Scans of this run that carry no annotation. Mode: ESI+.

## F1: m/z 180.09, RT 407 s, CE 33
> 163.00=1.00
> 132.98=0.80
> 134.05=0.76
> 135.10=0.19
> 162.01=0.17
> 132.02=0.14
> 160.97=0.12
> 150.92=0.07
> 146.83=0.05

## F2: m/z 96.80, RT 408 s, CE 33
> 96.83=1.00
> 78.89=0.03
> 77.91=0.01

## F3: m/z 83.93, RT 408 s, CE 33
> 83.80=1.00
> 54.92=0.01

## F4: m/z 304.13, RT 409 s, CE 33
> 286.84=1.00
> 199.03=0.17

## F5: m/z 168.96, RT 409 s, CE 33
> 141.02=1.00
> 151.05=0.32
> 150.01=0.14
> 139.96=0.09
> 152.08=0.09
> 121.97=0.09
> 123.12=0.06

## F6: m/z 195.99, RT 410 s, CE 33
> 163.89=1.00
> 163.16=0.18
> 177.01=0.10
> 177.91=0.07
> 181.81=0.05

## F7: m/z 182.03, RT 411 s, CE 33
> 134.02=1.00
> 133.10=0.50
> 134.96=0.40
> 164.00=0.11
> 163.11=0.08
> 135.95=0.05
> 148.95=0.05

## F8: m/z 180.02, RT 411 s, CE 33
> 163.00=1.00
> 133.01=0.80
> 133.97=0.74
> 162.01=0.23
> 134.94=0.17
> 160.96=0.16
> 131.91=0.14
> 146.92=0.08
> 151.03=0.07
> 152.07=0.05
> 123.04=0.04

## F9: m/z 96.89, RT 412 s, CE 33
> 96.98=1.00
> 78.76=0.04

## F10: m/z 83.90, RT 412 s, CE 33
> 83.82=1.00

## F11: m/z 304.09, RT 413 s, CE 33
> 286.89=1.00
> 199.22=0.21
> 285.45=0.05

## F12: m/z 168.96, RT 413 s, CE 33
> 141.04=1.00
> 150.98=0.39
> 149.87=0.19
> 140.11=0.16
> 151.92=0.10
> 121.92=0.10
> 122.99=0.05

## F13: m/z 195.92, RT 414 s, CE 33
> 163.95=1.00
> 177.15=0.23
> 163.06=0.21
> 178.07=0.09
> 179.14=0.07
> 181.73=0.05

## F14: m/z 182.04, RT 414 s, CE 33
> 134.03=1.00
> 133.02=0.48
> 135.09=0.42
> 163.99=0.13
> 163.11=0.07
> 136.10=0.06
> 162.02=0.04

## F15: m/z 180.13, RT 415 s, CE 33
> 134.05=1.00
> 133.04=0.77
> 163.00=0.69
> 135.09=0.22
> 162.05=0.20
> 132.07=0.14
> 161.04=0.09
> 150.91=0.05

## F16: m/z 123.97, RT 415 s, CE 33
> 106.87=1.00
> 123.97=0.73
> 106.15=0.08
> 67.88=0.07
> 94.97=0.04

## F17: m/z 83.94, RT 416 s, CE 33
> 83.92=1.00
> 83.07=0.03

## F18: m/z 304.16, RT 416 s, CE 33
> 286.87=1.00
> 199.12=0.20
> 286.10=0.08

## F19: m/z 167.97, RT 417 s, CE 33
> 149.86=1.00
> 120.89=0.48
> 150.93=0.47
> 149.04=0.41
> 140.04=0.30
> 121.92=0.28
> 139.01=0.15
> 135.03=0.08
> 123.07=0.05
> 84.03=0.05
> 167.94=0.04
> 131.10=0.04

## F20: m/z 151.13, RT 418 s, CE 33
> 122.93=1.00
> 131.91=0.65
> 132.96=0.48
> 150.98=0.34
> 124.00=0.20
> 121.91=0.12
> 107.09=0.06
> 134.02=0.06
> 105.03=0.05
> 131.19=0.04
> 109.07=0.04

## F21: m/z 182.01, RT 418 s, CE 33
> 134.06=1.00
> 133.05=0.53
> 135.09=0.42
> 163.96=0.15
> 163.20=0.08
> 136.03=0.06

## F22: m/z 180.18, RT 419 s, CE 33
> 133.99=1.00
> 133.05=0.93
> 162.98=0.85
> 135.07=0.24
> 162.12=0.21
> 132.27=0.12
> 160.87=0.09
> 151.03=0.05

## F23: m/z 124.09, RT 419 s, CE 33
> 106.84=1.00
> 123.99=0.63
> 106.22=0.10
> 67.92=0.07
> 94.91=0.05

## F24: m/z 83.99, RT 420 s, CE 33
> 83.87=1.00
> 83.08=0.04

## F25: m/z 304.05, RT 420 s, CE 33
> 286.85=1.00
> 199.06=0.16

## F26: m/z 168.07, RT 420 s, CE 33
> 149.83=1.00
> 151.07=0.43
> 120.99=0.37
> 148.96=0.28
> 121.93=0.25
> 139.97=0.24
> 138.98=0.12

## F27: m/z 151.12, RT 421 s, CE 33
> 123.00=1.00
> 131.83=0.64
> 132.93=0.43
> 150.96=0.34
> 123.97=0.17
> 122.01=0.13
> 104.94=0.06
> 134.03=0.05
> 88.92=0.04
> 108.88=0.04

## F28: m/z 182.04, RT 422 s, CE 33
> 133.89=1.00
> 132.90=0.47
> 134.98=0.39
> 163.87=0.14
> 163.09=0.06
> 135.95=0.05

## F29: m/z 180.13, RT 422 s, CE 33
> 163.13=1.00
> 134.00=0.98
> 132.98=0.94
> 135.02=0.27
> 162.03=0.22
> 160.95=0.12
> 132.13=0.12
> 151.06=0.07
> 152.05=0.04

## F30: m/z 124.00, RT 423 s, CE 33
> 106.83=1.00
> 123.94=0.70
> 67.86=0.07
> 105.95=0.04

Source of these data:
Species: Nicotiana tabacum
Material: leaf
Strain: White Burley
Method: LC-MS positive ion mode, Thermo LTQ
Data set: M-CMV infected Nicotiana tabacum
